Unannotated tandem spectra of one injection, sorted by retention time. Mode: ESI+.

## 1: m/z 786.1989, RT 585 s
109.098 (29)
127.105 (58)
151.112 (70)
151.144 (29)
169.114 (70)
229.139 (40)
231.153 (33)
293.010 (31)
337.070 (30)
357.268 (31)
411.652 (85)
411.678 (100)
411.755 (44)
649.869 (63)

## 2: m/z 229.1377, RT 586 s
98.951 (60)
98.957 (100)
98.964 (83)
107.084 (65)
109.091 (62)
109.098 (83)
109.105 (67)
117.066 (79)
117.073 (62)
119.088 (65)
121.106 (65)
127.973 (65)
130.029 (58)
159.084 (73)

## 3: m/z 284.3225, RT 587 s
107.091 (27)
108.092 (18)
109.124 (24)
111.117 (100)
112.070 (21)
118.071 (24)
123.113 (24)
128.967 (21)
139.044 (21)
162.976 (27)
171.027 (22)
172.034 (23)
173.101 (18)
185.110 (21)

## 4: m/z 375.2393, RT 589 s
95.079 (27)
95.085 (41)
95.091 (33)
105.070 (26)
108.085 (38)
109.105 (100)
110.115 (24)
119.081 (21)
123.106 (23)
131.081 (23)
135.111 (22)
143.087 (30)
150.130 (21)
283.255 (47)

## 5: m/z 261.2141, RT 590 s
100.925 (44)
100.932 (78)
100.938 (56)
114.986 (58)
115.976 (62)
121.050 (100)
129.067 (78)
133.059 (69)
142.071 (60)
145.100 (87)
156.984 (73)
159.084 (80)
161.093 (69)
185.127 (44)

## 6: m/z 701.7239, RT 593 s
127.098 (46)
127.105 (91)
127.112 (85)
133.096 (47)
151.097 (48)
151.105 (65)
188.129 (69)
188.137 (54)
411.652 (100)
411.678 (93)
411.755 (63)
649.837 (74)
649.869 (52)
649.966 (48)

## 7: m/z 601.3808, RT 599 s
127.041 (34)
128.124 (33)
133.074 (66)
133.081 (76)
133.088 (37)
158.980 (33)
158.988 (42)
172.084 (31)
319.194 (31)
319.206 (48)
319.217 (49)
411.652 (61)
411.678 (100)
411.755 (55)

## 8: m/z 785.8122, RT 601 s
151.097 (67)
151.105 (100)
151.112 (75)
169.106 (41)
169.114 (69)
169.122 (61)
298.318 (48)
298.329 (68)
298.340 (55)
411.652 (58)
411.678 (98)
649.837 (55)
649.869 (49)
783.479 (42)

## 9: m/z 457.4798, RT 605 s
95.079 (51)
95.085 (42)
105.063 (34)
113.067 (38)
113.087 (41)
113.094 (36)
196.121 (36)
196.130 (45)
254.147 (36)
254.157 (34)
259.122 (36)
411.652 (80)
411.678 (100)
411.755 (68)

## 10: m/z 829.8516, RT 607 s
169.106 (46)
169.114 (65)
169.122 (45)
170.115 (52)
170.123 (53)
201.152 (32)
326.279 (36)
341.234 (33)
385.261 (40)
411.652 (100)
411.678 (75)
411.755 (36)
649.837 (61)
649.869 (61)

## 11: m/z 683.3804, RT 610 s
109.098 (89)
123.113 (28)
169.122 (39)
251.119 (49)
411.652 (56)
411.678 (54)
419.251 (33)
453.242 (37)
454.230 (31)
621.339 (43)
649.966 (32)
681.293 (32)
681.376 (100)
683.383 (92)

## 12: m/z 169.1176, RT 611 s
100.938 (12)
100.945 (15)
109.091 (36)
109.098 (85)
109.105 (100)
109.111 (55)
109.118 (23)

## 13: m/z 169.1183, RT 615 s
153.086 (45)
153.094 (100)
153.102 (97)
153.110 (38)
155.896 (41)

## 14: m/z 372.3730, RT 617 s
97.065 (12)
97.096 (17)
97.102 (19)
100.072 (14)
102.084 (37)
102.122 (19)
118.078 (11)
120.102 (100)
139.104 (12)
154.962 (20)
177.152 (12)
329.349 (25)
372.369 (67)

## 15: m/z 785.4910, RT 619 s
109.098 (39)
127.112 (32)
133.088 (28)
151.105 (39)
169.114 (90)
229.139 (45)
323.075 (24)
395.223 (24)
411.227 (21)
411.652 (53)
411.678 (37)
411.755 (29)
649.869 (28)
783.461 (100)

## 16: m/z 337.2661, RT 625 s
95.073 (40)
95.079 (92)
95.085 (100)
95.091 (57)
109.098 (91)
117.059 (35)
123.113 (56)
135.111 (56)
156.984 (66)
158.980 (40)
165.010 (53)
174.945 (35)
180.985 (46)
189.010 (35)

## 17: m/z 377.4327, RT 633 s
95.073 (62)
95.079 (98)
95.085 (77)
96.079 (67)
96.085 (100)
96.091 (87)
96.097 (44)
102.122 (31)
106.068 (34)
107.084 (32)
109.098 (95)
121.099 (45)
124.116 (47)
133.096 (55)

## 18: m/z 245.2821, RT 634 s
95.079 (75)
95.085 (100)
95.091 (52)
105.063 (41)
107.078 (78)
118.956 (51)
119.081 (40)
121.071 (41)
126.984 (46)
131.081 (52)
131.948 (43)
135.007 (43)
136.124 (54)
159.068 (56)

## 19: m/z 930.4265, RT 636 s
109.091 (35)
109.105 (33)
123.120 (27)
127.112 (98)
169.114 (100)
187.137 (51)
288.160 (24)
411.652 (81)
411.678 (55)
411.755 (44)
649.837 (41)
649.869 (31)
650.274 (31)
927.541 (32)

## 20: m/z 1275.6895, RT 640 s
169.122 (53)
229.139 (100)
230.140 (41)
411.678 (13)
457.267 (17)
942.203 (31)
942.319 (17)
1273.695 (53)
1275.690 (50)

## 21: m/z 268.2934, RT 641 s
95.079 (69)
95.085 (100)
95.091 (88)
95.098 (48)
97.059 (71)
97.065 (64)
105.057 (51)
105.063 (69)
106.074 (64)
107.078 (64)
119.074 (49)
119.081 (78)
119.088 (59)
135.118 (52)

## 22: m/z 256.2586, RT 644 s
96.085 (53)
102.077 (55)
102.084 (85)
102.090 (58)
105.063 (53)
105.070 (76)
131.074 (55)
131.081 (100)
131.088 (78)
134.101 (55)
134.109 (56)
145.153 (53)
185.110 (60)
256.257 (80)

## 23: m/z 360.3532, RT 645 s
95.085 (62)
95.091 (50)
97.096 (57)
97.102 (67)
102.116 (46)
102.122 (92)
102.128 (100)
102.135 (57)
109.091 (50)
109.098 (53)
130.072 (45)
268.280 (67)
268.290 (92)
268.301 (70)

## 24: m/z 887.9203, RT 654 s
127.098 (41)
127.105 (55)
151.105 (45)
151.112 (41)
169.114 (86)
169.122 (100)
169.130 (49)
229.129 (60)
229.139 (76)
229.149 (63)
229.158 (40)
411.652 (58)
411.678 (58)
411.755 (60)

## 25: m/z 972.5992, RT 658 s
109.098 (22)
127.105 (35)
151.105 (34)
169.122 (61)
187.120 (22)
229.129 (27)
411.652 (61)
411.678 (78)
411.755 (34)
649.869 (39)
942.164 (95)
942.203 (100)
942.281 (37)
942.319 (78)

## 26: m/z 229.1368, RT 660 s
95.067 (62)
95.073 (91)
95.079 (65)
100.951 (62)
100.957 (91)
106.068 (97)
107.064 (97)
109.105 (74)
115.955 (100)
121.092 (100)
126.948 (74)
132.057 (74)
151.003 (71)
199.103 (76)

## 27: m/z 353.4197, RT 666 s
95.073 (44)
95.079 (93)
95.085 (100)
95.091 (65)
97.096 (53)
97.102 (56)
109.091 (47)
109.098 (68)
109.105 (52)
121.092 (48)
121.099 (67)
121.106 (53)
135.111 (39)
147.111 (45)

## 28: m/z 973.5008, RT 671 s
127.105 (97)
151.105 (34)
169.122 (99)
187.128 (44)
229.129 (68)
337.152 (94)
338.167 (34)
411.652 (43)
942.203 (100)
942.319 (48)
969.554 (40)
969.614 (36)
970.583 (60)
971.612 (75)

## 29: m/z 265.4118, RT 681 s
95.079 (37)
95.085 (44)
95.091 (35)
95.098 (35)
95.104 (37)
99.077 (42)
121.092 (68)
121.099 (100)
121.106 (79)
121.113 (58)
121.120 (65)
121.127 (60)
121.134 (39)
130.965 (41)

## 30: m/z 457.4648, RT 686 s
111.117 (42)
111.124 (39)
123.099 (36)
123.106 (29)
133.096 (32)
133.103 (29)
135.118 (30)
172.000 (31)
177.085 (29)
193.091 (29)
284.946 (29)
411.652 (75)
411.678 (93)
411.755 (100)

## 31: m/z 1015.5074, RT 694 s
109.105 (24)
127.112 (38)
151.105 (66)
169.122 (59)
229.139 (92)
337.210 (23)
411.652 (36)
411.678 (42)
411.755 (23)
649.869 (26)
942.164 (99)
942.203 (100)
942.319 (90)
1011.609 (18)

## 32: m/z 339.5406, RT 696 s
95.073 (41)
95.079 (93)
95.085 (100)
95.091 (53)
97.090 (52)
97.096 (94)
97.102 (94)
97.109 (53)
107.078 (45)
107.084 (40)
109.098 (53)
109.105 (44)
121.092 (42)
121.099 (55)

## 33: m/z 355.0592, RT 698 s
95.079 (47)
95.085 (53)
95.091 (29)
97.084 (34)
97.090 (71)
97.096 (100)
97.102 (85)
97.109 (47)
107.084 (37)
107.091 (32)
111.077 (28)
137.126 (29)
149.128 (50)
149.136 (47)

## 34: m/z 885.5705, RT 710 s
109.078 (39)
109.098 (85)
127.120 (70)
133.103 (60)
159.108 (39)
169.114 (91)
177.161 (45)
187.128 (65)
411.652 (100)
411.678 (77)
411.755 (41)
649.837 (68)
649.966 (45)
883.551 (65)

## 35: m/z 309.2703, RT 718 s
95.085 (33)
98.056 (30)
100.066 (35)
100.072 (54)
100.079 (38)
102.128 (61)
105.063 (39)
114.130 (75)
117.066 (29)
135.111 (46)
148.075 (34)
156.984 (37)
161.085 (34)
189.053 (100)

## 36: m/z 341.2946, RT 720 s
95.073 (47)
95.079 (88)
95.085 (100)
95.091 (69)
95.098 (31)
103.068 (50)
103.074 (44)
109.091 (49)
109.098 (95)
109.105 (84)
109.111 (34)
122.101 (28)
273.191 (31)
273.202 (28)

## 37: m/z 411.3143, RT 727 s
109.105 (57)
123.113 (68)
123.120 (56)
147.103 (60)
159.076 (60)
173.093 (56)
181.079 (56)
199.785 (54)
210.113 (81)
210.122 (100)
227.172 (63)
227.182 (65)
269.175 (65)
286.191 (56)

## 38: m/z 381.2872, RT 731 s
95.073 (49)
95.079 (100)
95.085 (98)
95.091 (57)
96.079 (51)
96.085 (61)
96.091 (40)
97.090 (35)
97.096 (58)
97.102 (49)
102.122 (36)
102.128 (47)
111.110 (41)
322.311 (41)

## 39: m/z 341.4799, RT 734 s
95.073 (57)
95.079 (80)
95.085 (59)
97.090 (43)
97.096 (32)
109.098 (100)
109.118 (65)
145.092 (43)
158.996 (42)
160.988 (46)
163.147 (49)
164.969 (35)
210.011 (35)
211.976 (38)

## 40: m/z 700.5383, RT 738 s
102.128 (19)
133.074 (57)
133.081 (100)
133.088 (88)
133.096 (43)
134.087 (21)
134.094 (19)
135.081 (22)
411.652 (55)
411.678 (40)
411.755 (30)
649.837 (24)
649.869 (21)
649.966 (22)

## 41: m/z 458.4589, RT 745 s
102.122 (25)
135.111 (24)
137.111 (24)
149.105 (24)
159.108 (33)
212.235 (24)
366.401 (100)
367.398 (54)
377.312 (99)
411.652 (71)
411.678 (47)
411.730 (24)
411.755 (52)
458.463 (97)

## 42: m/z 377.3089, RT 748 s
95.079 (17)
95.085 (17)
107.084 (17)
107.097 (12)
108.085 (16)
142.071 (16)
149.128 (13)
157.096 (100)
159.108 (65)
196.112 (13)
201.152 (19)
251.169 (13)
269.978 (12)
377.312 (13)

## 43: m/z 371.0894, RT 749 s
102.109 (33)
102.128 (33)
105.043 (33)
107.084 (100)
109.098 (44)
143.041 (35)
149.128 (67)
177.161 (36)
228.131 (35)
251.965 (44)
266.981 (91)
285.042 (37)
299.042 (39)
324.343 (48)

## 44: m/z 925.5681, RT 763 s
123.043 (26)
315.190 (22)
329.234 (42)
372.247 (23)
411.652 (52)
411.678 (41)
411.755 (48)
490.371 (21)
507.364 (47)
533.367 (70)
534.380 (51)
535.423 (21)
649.837 (27)
925.570 (100)

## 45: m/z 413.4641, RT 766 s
109.098 (25)
149.035 (34)
151.112 (24)
156.984 (36)
157.072 (30)
158.980 (99)
241.027 (66)
252.964 (100)
253.975 (25)
276.107 (30)
332.307 (29)
411.652 (74)
411.678 (54)
411.755 (51)

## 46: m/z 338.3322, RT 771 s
95.073 (38)
95.079 (61)
95.085 (48)
97.059 (40)
97.065 (36)
97.090 (65)
97.096 (100)
97.102 (87)
97.109 (58)
100.072 (47)
100.079 (31)
111.077 (39)
111.084 (37)
135.111 (40)

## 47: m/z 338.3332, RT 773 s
95.079 (80)
95.085 (100)
95.091 (70)
97.059 (68)
97.065 (67)
97.096 (72)
97.102 (70)
102.122 (68)
102.128 (100)
102.135 (67)
107.078 (76)
107.084 (72)
114.089 (75)
121.099 (73)

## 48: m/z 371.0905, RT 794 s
102.128 (62)
112.077 (46)
149.035 (43)
158.092 (34)
209.129 (36)
268.998 (89)
281.036 (100)
284.967 (36)
324.309 (49)
327.175 (67)
368.409 (39)

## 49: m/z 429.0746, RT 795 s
109.065 (42)
109.105 (60)
121.099 (55)
147.111 (49)
159.108 (63)
175.104 (100)
187.146 (60)
229.149 (48)
253.186 (57)
411.343 (63)
411.652 (69)
411.678 (75)
411.755 (60)
412.361 (37)

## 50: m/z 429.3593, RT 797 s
95.073 (55)
95.079 (91)
95.085 (84)
97.096 (66)
97.102 (70)
161.125 (58)
411.356 (59)
411.652 (68)
411.678 (100)
411.755 (68)
412.348 (54)
412.361 (58)
412.374 (49)
429.363 (84)

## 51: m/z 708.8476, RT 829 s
135.066 (28)
135.074 (37)
135.081 (34)
276.244 (51)
276.255 (93)
276.265 (100)
276.276 (72)
276.286 (32)
411.652 (57)
411.678 (76)
411.755 (38)
482.457 (28)
510.459 (30)
649.837 (46)

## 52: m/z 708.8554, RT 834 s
102.122 (51)
119.081 (98)
175.096 (43)
276.255 (76)
411.652 (100)
411.678 (96)
411.755 (96)
649.869 (72)
649.966 (52)
704.496 (52)
705.457 (48)
705.592 (46)
706.503 (52)
706.638 (45)

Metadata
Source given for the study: Fungi
Mass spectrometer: micrOTOF
Preparation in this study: Crude extracts of fungal pure cultures analysed by UPLC-HR-ESI-MS/MS on a micrOTOF instrument.
Study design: Crude extracts of fungal strains isolated from the root endosphere of various plant species across Europe were profiled by UPLC-HR-ESI-MS/MS for chemotaxonomy. Each run is a different strain grown in pure culture, so there is no designed comparison between conditions.
Method: UPLC-HR-ESI-MS/MS micrOTOF
Setting: root endosphere of plants, Europe
Material: crude extract of pure culture
Study: Metabolomics-based chemotaxonomy of root endophytic fungi - UPLC-HR-ESI-MS/MS dataset
MassIVE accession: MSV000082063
